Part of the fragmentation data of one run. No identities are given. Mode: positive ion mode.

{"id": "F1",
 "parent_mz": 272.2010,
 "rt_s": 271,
 "mass_to_charge": [159.0682, 160.0723, 172.0758, 173.0814, 175.0614, 184.0756, 185.0818, 186.0877, 270.1857, 272.2015],
 "I": [38, 5, 19, 4, 7, 26, 11, 4, 36, 100]}

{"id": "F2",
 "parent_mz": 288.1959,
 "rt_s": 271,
 "mass_to_charge": [158.0583, 159.0679, 162.0541, 172.0743, 175.0623, 184.0740, 186.0883, 198.0905, 286.1811, 288.1963],
 "I": [7, 44, 10, 13, 18, 14, 14, 15, 28, 100]}

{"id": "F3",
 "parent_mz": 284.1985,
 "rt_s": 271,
 "mass_to_charge": [158.0604, 159.0673, 172.0739, 175.0614, 183.0671, 184.0743, 186.0582, 198.0901, 199.0945, 284.1978],
 "I": [17, 53, 23, 21, 17, 69, 18, 100, 14, 20]}

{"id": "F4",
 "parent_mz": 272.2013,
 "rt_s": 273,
 "mass_to_charge": [159.0685, 160.0714, 168.0807, 172.0756, 173.0806, 184.0754, 185.0828, 186.0876, 270.1867, 272.2015],
 "I": [37, 4, 3, 17, 4, 33, 14, 6, 43, 100]}

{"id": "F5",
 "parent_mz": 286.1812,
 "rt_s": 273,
 "mass_to_charge": [158.0591, 159.0676, 162.0543, 172.0750, 175.0623, 184.0755, 198.0909, 199.0967, 284.2025, 286.1806],
 "I": [15, 67, 16, 22, 33, 48, 55, 12, 15, 100]}

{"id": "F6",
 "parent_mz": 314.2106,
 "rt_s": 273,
 "mass_to_charge": [159.0663, 160.0743, 172.0759, 175.0608, 184.0726, 186.0936, 196.0710, 296.2021, 312.1978, 314.2127],
 "I": [85, 34, 38, 27, 46, 22, 25, 22, 25, 100]}

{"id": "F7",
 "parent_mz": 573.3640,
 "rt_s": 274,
 "mass_to_charge": [174.0606, 272.1992, 284.1996, 285.2027, 286.1803, 287.1828, 288.1929, 289.1991, 298.2137, 299.2133],
 "I": [9, 28, 19, 10, 100, 18, 75, 15, 14, 11]}

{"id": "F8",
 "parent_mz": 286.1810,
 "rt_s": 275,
 "mass_to_charge": [158.0581, 159.0668, 162.0543, 172.0745, 175.0620, 184.0741, 198.0899, 199.0960, 284.1999, 286.1802],
 "I": [17, 80, 15, 27, 51, 55, 75, 18, 34, 100]}

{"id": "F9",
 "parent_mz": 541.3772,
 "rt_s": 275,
 "mass_to_charge": [270.1854, 271.1873, 272.2016, 273.2029],
 "I": [100, 15, 84, 9]}

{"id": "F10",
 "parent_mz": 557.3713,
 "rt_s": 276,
 "mass_to_charge": [159.0689, 184.0785, 270.1850, 271.1894, 272.2013, 273.2051, 284.1988, 286.1795, 287.1862, 288.1965],
 "I": [8, 4, 96, 22, 100, 16, 20, 67, 23, 29]}

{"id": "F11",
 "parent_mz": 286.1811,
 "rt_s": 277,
 "mass_to_charge": [158.0599, 159.0677, 162.0536, 172.0754, 175.0618, 184.0756, 186.0614, 188.0681, 198.0904, 286.1815],
 "I": [12, 59, 12, 23, 50, 39, 19, 15, 49, 100]}

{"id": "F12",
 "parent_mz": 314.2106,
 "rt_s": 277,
 "mass_to_charge": [158.0577, 159.0663, 160.0719, 172.0763, 173.0804, 175.0588, 176.0692, 184.0701, 196.0777, 314.2114],
 "I": [14, 53, 17, 35, 20, 21, 22, 20, 23, 100]}

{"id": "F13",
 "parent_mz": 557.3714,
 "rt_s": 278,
 "mass_to_charge": [174.0521, 270.1855, 271.1866, 272.2018, 273.2041, 284.2025, 286.1795, 287.1882, 288.1952, 289.2025],
 "I": [3, 31, 5, 100, 13, 5, 30, 8, 26, 3]}

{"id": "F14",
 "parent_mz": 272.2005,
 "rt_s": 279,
 "mass_to_charge": [159.0676, 160.0709, 172.0763, 173.0798, 175.0646, 184.0741, 185.0834, 186.0819, 270.1847, 272.2013],
 "I": [28, 3, 15, 3, 3, 14, 6, 2, 19, 100]}

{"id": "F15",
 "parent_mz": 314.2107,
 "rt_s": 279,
 "mass_to_charge": [159.0689, 160.0758, 172.0750, 173.0788, 175.0610, 184.0767, 188.0716, 216.1014, 296.1928, 314.2122],
 "I": [43, 17, 37, 13, 27, 30, 17, 14, 13, 100]}

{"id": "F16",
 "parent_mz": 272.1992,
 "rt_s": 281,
 "mass_to_charge": [159.0691, 160.0716, 172.0760, 173.0815, 175.0647, 184.0758, 185.0851, 186.0634, 270.1831, 272.1990],
 "I": [26, 4, 14, 4, 6, 12, 9, 6, 23, 100]}

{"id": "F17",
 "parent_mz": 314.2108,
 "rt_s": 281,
 "mass_to_charge": [158.0598, 159.0661, 160.0696, 162.0552, 172.0769, 174.0519, 175.0603, 184.0744, 188.0724, 314.2099],
 "I": [16, 64, 13, 13, 39, 13, 25, 36, 13, 100]}

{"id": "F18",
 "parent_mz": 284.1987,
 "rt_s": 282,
 "mass_to_charge": [146.0581, 159.0667, 172.0748, 174.0511, 175.0620, 184.0769, 186.0552, 188.0687, 201.0793, 284.2011],
 "I": [25, 64, 26, 17, 83, 40, 100, 29, 18, 83]}

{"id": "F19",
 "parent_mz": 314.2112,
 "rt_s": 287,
 "mass_to_charge": [158.0594, 159.0665, 160.0719, 162.0564, 172.0769, 175.0623, 184.0750, 188.0703, 198.0927, 314.2102],
 "I": [18, 57, 12, 12, 27, 25, 27, 14, 11, 100]}

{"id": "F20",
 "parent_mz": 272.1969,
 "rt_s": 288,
 "mass_to_charge": [159.0668, 172.0769, 173.0798, 175.0625, 176.0651, 184.0762, 185.0839, 186.0580, 270.1844, 272.1982],
 "I": [30, 20, 9, 16, 9, 15, 16, 14, 47, 100]}

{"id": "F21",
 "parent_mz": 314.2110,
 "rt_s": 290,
 "mass_to_charge": [158.0584, 159.0670, 160.0721, 172.0742, 174.0546, 175.0598, 184.0755, 185.0798, 188.0717, 314.2102],
 "I": [14, 43, 14, 25, 14, 23, 33, 12, 14, 100]}

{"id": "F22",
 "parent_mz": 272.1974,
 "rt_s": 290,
 "mass_to_charge": [159.0656, 170.9547, 172.0764, 173.0809, 175.0620, 184.0756, 185.0865, 186.0648, 270.1854, 272.1981],
 "I": [22, 5, 8, 6, 18, 21, 8, 8, 40, 100]}

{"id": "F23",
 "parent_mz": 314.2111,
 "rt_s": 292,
 "mass_to_charge": [159.0686, 162.0559, 172.0743, 174.0557, 175.0605, 184.0741, 188.0693, 198.0882, 312.2235, 314.2115],
 "I": [43, 7, 24, 10, 16, 23, 13, 11, 14, 100]}

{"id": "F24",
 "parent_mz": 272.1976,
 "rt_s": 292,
 "mass_to_charge": [144.0608, 159.0687, 172.0774, 173.0845, 175.0638, 184.0735, 186.0576, 230.1907, 270.1866, 272.1993],
 "I": [16, 59, 27, 23, 60, 62, 37, 13, 70, 100]}

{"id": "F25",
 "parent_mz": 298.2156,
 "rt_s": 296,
 "mass_to_charge": [159.0668, 160.0740, 172.0753, 173.0816, 184.0746, 185.0822, 186.0892, 198.0889, 296.2026, 298.2169],
 "I": [47, 11, 38, 8, 23, 14, 7, 11, 9, 100]}

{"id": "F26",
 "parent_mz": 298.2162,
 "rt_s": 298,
 "mass_to_charge": [159.0677, 160.0702, 168.0822, 172.0752, 173.0798, 184.0750, 185.0831, 186.0907, 198.0903, 298.2160],
 "I": [46, 7, 5, 33, 9, 47, 17, 6, 5, 100]}

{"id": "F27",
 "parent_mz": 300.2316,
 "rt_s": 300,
 "mass_to_charge": [159.0667, 160.0691, 168.0790, 172.0748, 173.0813, 184.0751, 185.0832, 186.0901, 298.2169, 300.2328],
 "I": [23, 3, 2, 16, 5, 22, 10, 7, 48, 100]}

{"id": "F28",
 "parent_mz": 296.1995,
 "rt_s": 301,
 "mass_to_charge": [159.0675, 168.0824, 172.0758, 183.0663, 184.0747, 185.0829, 186.0882, 198.0911, 210.0909, 296.1998],
 "I": [54, 12, 35, 11, 100, 53, 20, 18, 13, 20]}

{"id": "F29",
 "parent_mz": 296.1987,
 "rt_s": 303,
 "mass_to_charge": [159.0663, 168.0780, 172.0759, 183.0645, 184.0752, 185.0805, 186.0891, 198.0901, 210.0920, 296.1969],
 "I": [67, 13, 37, 10, 100, 62, 12, 23, 12, 14]}

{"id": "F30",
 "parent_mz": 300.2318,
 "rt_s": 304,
 "mass_to_charge": [159.0678, 160.0706, 172.0758, 173.0849, 184.0752, 185.0830, 186.0919, 198.0898, 298.2171, 300.2328],
 "I": [25, 3, 20, 4, 20, 8, 5, 4, 43, 100]}

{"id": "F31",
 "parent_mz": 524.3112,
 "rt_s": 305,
 "mass_to_charge": [153.1249, 187.0576, 211.1297, 263.0450, 317.1223, 357.1859, 379.2478, 380.2536, 381.2582, 382.2600],
 "I": [10, 10, 75, 12, 11, 90, 17, 10, 100, 11]}

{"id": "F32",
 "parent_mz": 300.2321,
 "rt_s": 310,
 "mass_to_charge": [159.0680, 160.0714, 172.0750, 173.0804, 184.0748, 185.0819, 186.0884, 198.0908, 298.2166, 300.2325],
 "I": [25, 4, 18, 4, 24, 11, 6, 2, 54, 100]}

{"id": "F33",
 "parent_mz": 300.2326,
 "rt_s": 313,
 "mass_to_charge": [159.0687, 160.0729, 168.0815, 172.0753, 173.0786, 184.0756, 185.0830, 186.0895, 298.2175, 300.2333],
 "I": [22, 4, 2, 18, 3, 16, 7, 4, 32, 100]}

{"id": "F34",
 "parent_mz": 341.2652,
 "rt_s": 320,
 "mass_to_charge": [159.0668, 160.0703, 162.0549, 172.0732, 175.0597, 184.0783, 186.0848, 198.0935, 322.2102, 324.2272],
 "I": [85, 21, 41, 100, 20, 26, 22, 37, 20, 27]}

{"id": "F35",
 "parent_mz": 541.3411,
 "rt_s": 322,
 "mass_to_charge": [144.0687, 179.1005, 197.1130, 211.1238, 221.1335, 357.1973, 371.2050, 393.2645, 410.1914, 541.3422],
 "I": [8, 9, 16, 8, 8, 7, 12, 10, 8, 100]}

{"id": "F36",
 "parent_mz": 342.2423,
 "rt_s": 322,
 "mass_to_charge": [158.0581, 159.0680, 172.0770, 174.0590, 175.0596, 184.0725, 196.0720, 200.1043, 340.2306, 342.2435],
 "I": [12, 48, 26, 12, 12, 24, 11, 14, 28, 100]}

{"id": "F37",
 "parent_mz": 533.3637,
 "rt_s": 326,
 "mass_to_charge": [95.0849, 135.1139, 137.1341, 153.1276, 154.1290, 161.1304, 163.1450, 171.1416, 179.1383, 199.1689],
 "I": [37, 44, 20, 100, 34, 37, 15, 35, 32, 22]}

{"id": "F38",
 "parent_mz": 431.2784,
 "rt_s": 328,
 "mass_to_charge": [108.0896, 140.1404, 255.2064, 307.0379, 331.1381, 429.3191],
 "I": [15, 10, 6, 9, 7, 100]}

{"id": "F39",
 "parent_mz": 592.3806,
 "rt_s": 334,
 "mass_to_charge": [221.1326, 278.2482, 293.1254, 323.2280, 350.1823, 519.6329, 546.5333, 575.5032, 589.3985, 592.3783],
 "I": [6, 6, 7, 6, 7, 9, 6, 8, 13, 100]}

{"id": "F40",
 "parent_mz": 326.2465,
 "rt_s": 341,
 "mass_to_charge": [137.0039, 146.0312, 159.0704, 172.0767, 184.0757, 185.0816, 186.0874, 190.0288, 203.0541, 326.2452],
 "I": [7, 8, 26, 20, 42, 8, 11, 17, 8, 100]}

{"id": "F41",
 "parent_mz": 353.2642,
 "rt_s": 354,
 "mass_to_charge": [95.0807, 133.0636, 159.0676, 172.0769, 173.0810, 212.1179, 226.1948, 228.1258, 242.1502, 317.1948],
 "I": [20, 25, 100, 55, 41, 18, 25, 18, 22, 19]}

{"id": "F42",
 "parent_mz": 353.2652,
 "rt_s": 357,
 "mass_to_charge": [120.0461, 159.0659, 172.0731, 173.0779, 186.0936, 198.0890, 256.1742, 285.1701, 311.2849, 353.2667],
 "I": [14, 42, 100, 7, 18, 13, 11, 10, 9, 10]}

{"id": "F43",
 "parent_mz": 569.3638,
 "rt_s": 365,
 "mass_to_charge": [169.0430, 172.0730, 187.0565, 225.1467, 239.1636, 257.1646, 370.1524, 385.2134, 423.3117, 569.3629],
 "I": [21, 21, 14, 30, 12, 11, 14, 14, 33, 100]}

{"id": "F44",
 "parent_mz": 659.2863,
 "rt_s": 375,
 "mass_to_charge": [281.1482, 337.0328, 359.2827, 391.1681, 393.1499, 587.2614, 659.2906],
 "I": [5, 7, 7, 8, 4, 8, 100]}

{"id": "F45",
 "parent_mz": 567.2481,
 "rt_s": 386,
 "mass_to_charge": [146.0721, 171.1463, 247.2290, 265.2619, 274.1806, 275.1208, 286.1871, 294.0599, 295.0662, 567.2559],
 "I": [8, 8, 9, 12, 9, 8, 15, 100, 27, 51]}

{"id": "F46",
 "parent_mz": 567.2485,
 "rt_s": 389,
 "mass_to_charge": [183.0542, 247.2351, 265.2518, 277.2076, 286.1723, 294.0606, 295.0606, 296.0646, 523.2673, 567.2476],
 "I": [9, 11, 9, 10, 10, 100, 19, 11, 14, 70]}

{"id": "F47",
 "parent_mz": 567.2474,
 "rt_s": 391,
 "mass_to_charge": [119.0844, 121.1031, 247.0950, 247.2419, 265.2480, 266.0648, 294.0599, 295.0645, 557.4817, 567.2467],
 "I": [3, 3, 3, 6, 5, 10, 100, 16, 3, 39]}

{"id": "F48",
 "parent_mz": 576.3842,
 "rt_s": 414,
 "mass_to_charge": [116.0299, 261.1258, 289.2065, 304.1851, 389.1287, 423.1888, 543.2759, 557.5569, 573.3618, 576.3868],
 "I": [15, 12, 11, 14, 10, 12, 9, 10, 10, 100]}

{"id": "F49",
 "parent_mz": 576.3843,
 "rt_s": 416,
 "mass_to_charge": [116.0123, 298.1458, 326.0773, 345.2982, 369.6508, 532.2571, 537.3008, 538.3109, 573.4285, 576.3856],
 "I": [12, 10, 12, 10, 12, 10, 15, 12, 12, 100]}

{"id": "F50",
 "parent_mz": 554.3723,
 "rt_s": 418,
 "mass_to_charge": [239.1197, 263.0768, 313.2728, 340.3318, 384.1288, 550.6265, 551.3913, 551.6265, 552.4055, 554.3694],
 "I": [11, 11, 15, 20, 14, 14, 44, 41, 23, 100]}

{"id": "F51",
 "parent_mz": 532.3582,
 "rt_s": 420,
 "mass_to_charge": [161.1247, 177.1185, 243.1435, 275.1426, 276.1585, 314.2054, 329.2774, 473.3461, 530.3635, 532.3571],
 "I": [5, 6, 4, 6, 4, 7, 4, 6, 7, 100]}

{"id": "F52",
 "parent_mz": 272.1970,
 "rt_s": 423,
 "mass_to_charge": [159.0674, 160.0714, 168.0500, 172.0715, 184.0748, 185.0789, 186.0564, 202.0832, 270.1835, 272.1994],
 "I": [18, 13, 9, 12, 50, 41, 13, 9, 61, 100]}

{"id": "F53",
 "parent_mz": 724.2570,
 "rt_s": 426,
 "mass_to_charge": [415.1043, 627.1576, 667.1978, 668.2051, 669.1960, 683.2302, 684.2327, 685.2309, 686.2244, 722.3541],
 "I": [6, 6, 14, 6, 10, 100, 26, 29, 9, 5]}

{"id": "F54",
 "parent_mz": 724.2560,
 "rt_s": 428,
 "mass_to_charge": [333.0491, 359.0372, 361.0503, 415.1106, 667.1990, 669.2016, 683.2343, 684.2361, 685.2265, 686.2325],
 "I": [3, 3, 5, 6, 8, 6, 100, 21, 28, 13]}

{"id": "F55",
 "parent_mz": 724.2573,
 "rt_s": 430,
 "mass_to_charge": [333.0243, 359.0423, 399.0785, 627.1551, 667.1960, 668.1934, 683.2280, 684.2354, 685.2251, 686.2339],
 "I": [7, 8, 8, 7, 6, 6, 100, 28, 41, 7]}

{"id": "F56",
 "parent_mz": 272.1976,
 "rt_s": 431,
 "mass_to_charge": [146.0641, 159.0653, 168.0828, 172.0784, 175.0636, 176.0635, 184.0747, 185.0807, 270.1820, 272.1979],
 "I": [7, 29, 10, 9, 12, 9, 40, 20, 58, 100]}

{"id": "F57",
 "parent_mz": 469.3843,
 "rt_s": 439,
 "mass_to_charge": [311.3011, 312.2595, 328.3214, 353.1824, 368.3539, 386.3788, 412.3872, 429.3333, 467.3898, 469.3850],
 "I": [7, 3, 5, 4, 21, 4, 4, 6, 5, 100]}

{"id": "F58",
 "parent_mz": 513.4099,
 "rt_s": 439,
 "mass_to_charge": [89.0030, 113.9449, 143.0142, 302.2198, 429.3202, 511.4484, 513.4114],
 "I": [7, 7, 14, 5, 5, 7, 100]}

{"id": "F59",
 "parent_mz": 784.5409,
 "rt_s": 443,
 "mass_to_charge": [118.0851, 122.0975, 123.0972, 124.0885, 124.8565, 383.1420, 440.2066, 495.2751, 556.4293, 608.3912],
 "I": [7, 100, 18, 19, 6, 7, 4, 7, 4, 8]}

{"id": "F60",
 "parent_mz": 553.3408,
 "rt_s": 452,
 "mass_to_charge": [147.0829, 162.0559, 298.3464, 299.3459, 441.2134, 497.2799, 498.2817, 550.6265, 551.3485, 551.6330],
 "I": [5, 5, 11, 7, 11, 31, 28, 100, 6, 35]}

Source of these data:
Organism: Pseudomonas aeruginosa
Mass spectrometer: microTOF LC
Sample: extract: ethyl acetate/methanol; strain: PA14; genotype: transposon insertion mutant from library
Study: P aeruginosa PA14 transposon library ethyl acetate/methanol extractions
